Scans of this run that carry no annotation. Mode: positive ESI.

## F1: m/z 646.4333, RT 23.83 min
[643.9390,20] [644.4450,10] [646.4344,999]

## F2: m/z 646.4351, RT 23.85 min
[309.2802,9] [643.9424,22] [644.4416,15]
[646.4349,999]

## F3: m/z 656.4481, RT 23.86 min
[308.2595,26] [624.4219,32] [624.9214,21]
[656.4486,999]

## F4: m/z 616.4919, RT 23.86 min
[348.2534,22] [616.4918,999]

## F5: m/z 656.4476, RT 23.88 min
[308.2585,23] [624.4191,35] [624.9227,19]
[654.4345,18] [654.9345,25] [656.4473,999]

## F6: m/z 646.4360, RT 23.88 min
[309.2798,15] [643.9412,19] [646.4350,999]

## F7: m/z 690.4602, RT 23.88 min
[307.2632,40] [309.2790,25] [623.3857,25]
[624.4202,38] [656.4475,66] [656.9493,63]
[657.4517,42] [690.4608,999]

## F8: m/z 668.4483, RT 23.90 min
[305.2477,10] [309.2776,19] [665.9520,20]
[666.4577,14] [668.4476,999]

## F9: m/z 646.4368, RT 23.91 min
[309.2793,14] [643.9399,12] [646.4343,999]

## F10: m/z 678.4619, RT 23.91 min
[309.2800,23] [646.4332,73] [646.9371,41]
[676.4384,28] [676.9472,20] [678.4600,999]

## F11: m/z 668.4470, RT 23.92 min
[305.2478,13] [309.2791,22] [665.9550,20]
[666.4557,13] [668.4470,999]

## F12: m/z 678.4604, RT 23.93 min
[309.2797,25] [646.4341,47] [646.9380,38]
[676.4420,26] [676.9449,21] [678.4606,999]

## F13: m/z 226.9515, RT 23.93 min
[62.9289,50] [90.9768,999] [162.9931,75]
[172.9885,134]

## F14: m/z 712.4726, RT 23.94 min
[227.2009,49] [646.4323,51] [678.4601,175]
[678.9634,116] [712.4736,999]

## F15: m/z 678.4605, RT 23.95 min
[309.2798,20] [646.4325,41] [646.9326,28]
[676.4438,33] [676.9429,26] [678.4601,999]

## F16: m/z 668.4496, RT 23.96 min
[309.2781,13] [665.9556,20] [666.4577,10]
[668.4467,999]

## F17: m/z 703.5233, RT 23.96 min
[90.9768,128] [158.9650,40] [226.9519,291]
[362.9267,60] [435.2834,35] [668.4474,158]
[668.9510,131] [669.4510,81] [669.9532,39]
[700.9730,111] [701.4808,124] [701.9788,78]
[703.5229,999]

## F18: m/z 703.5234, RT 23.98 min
[90.9776,74] [226.9519,238] [362.9277,62]
[668.4465,133] [668.9487,120] [669.4517,54]
[700.9736,155] [701.4756,137] [701.9816,72]
[703.5237,999]

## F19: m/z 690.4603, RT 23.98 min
[309.2790,19] [690.4601,999]

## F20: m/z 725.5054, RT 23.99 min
[120.0032,73] [685.4364,169] [686.4382,81]
[690.4611,188] [690.9630,149] [691.4615,76]
[695.4948,222] [696.4980,90] [722.9921,66]
[723.4940,108] [723.9966,119] [725.5047,999]

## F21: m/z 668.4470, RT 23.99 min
[305.2474,13] [309.2792,18] [668.4478,999]

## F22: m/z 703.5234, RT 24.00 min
[90.9759,27] [226.9521,135] [362.9272,27]
[435.2811,28] [668.4481,74] [668.9504,81]
[669.4481,30] [700.9757,245] [701.4763,176]
[701.9801,73] [703.5232,999]

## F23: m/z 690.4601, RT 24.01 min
[309.2794,20] [687.9656,26] [688.4717,19]
[690.4604,999]

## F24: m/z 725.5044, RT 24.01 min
[120.0032,53] [427.2546,45] [685.4356,100]
[686.4396,57] [690.4608,163] [690.9608,119]
[691.4648,57] [695.4929,182] [696.4987,86]
[723.5004,51] [723.9983,60] [725.5042,999]

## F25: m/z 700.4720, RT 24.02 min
[90.9766,55] [158.9649,24] [226.9520,87]
[309.2785,30] [312.2302,35] [362.9266,48]
[427.2549,24] [668.4476,75] [668.9514,63]
[669.4496,38] [698.4477,49] [698.9531,54]
[700.4736,999]

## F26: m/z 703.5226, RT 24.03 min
[90.9766,43] [226.9514,110] [362.9265,27]
[435.2852,24] [668.4453,50] [668.9488,36]
[669.4460,21] [700.9757,353] [701.4783,249]
[701.9799,94] [703.5233,999]

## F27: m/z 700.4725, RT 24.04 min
[90.9768,46] [226.9513,75] [309.2796,26]
[362.9256,60] [427.2548,24] [668.4486,45]
[668.9509,41] [669.4759,26] [698.4556,51]
[698.9575,31] [700.4736,999]

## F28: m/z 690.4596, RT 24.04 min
[309.2797,21] [687.9671,26] [688.4747,22]
[690.4604,999]

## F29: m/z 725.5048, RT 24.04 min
[120.0033,88] [685.4351,110] [686.4395,43]
[690.4595,167] [690.9606,135] [691.4631,66]
[695.4945,187] [696.4999,78] [722.9859,69]
[723.4924,76] [723.9914,56] [725.5044,999]

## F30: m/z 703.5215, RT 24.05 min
[90.9769,40] [226.9514,145] [227.9551,19]
[362.9274,43] [435.2827,24] [668.4467,50]
[668.9498,25] [700.9756,365] [701.4777,249]
[701.9808,107] [703.5233,999]

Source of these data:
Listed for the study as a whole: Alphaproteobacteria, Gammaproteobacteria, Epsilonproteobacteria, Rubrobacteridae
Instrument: maXis
Preparation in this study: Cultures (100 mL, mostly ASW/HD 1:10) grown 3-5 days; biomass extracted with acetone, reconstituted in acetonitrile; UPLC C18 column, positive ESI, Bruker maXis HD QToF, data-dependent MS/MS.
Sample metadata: material: bacterial cells; method: C18 reversed phase, positive ESI, maXis QToF; extract: acetone extract of biomass
Study: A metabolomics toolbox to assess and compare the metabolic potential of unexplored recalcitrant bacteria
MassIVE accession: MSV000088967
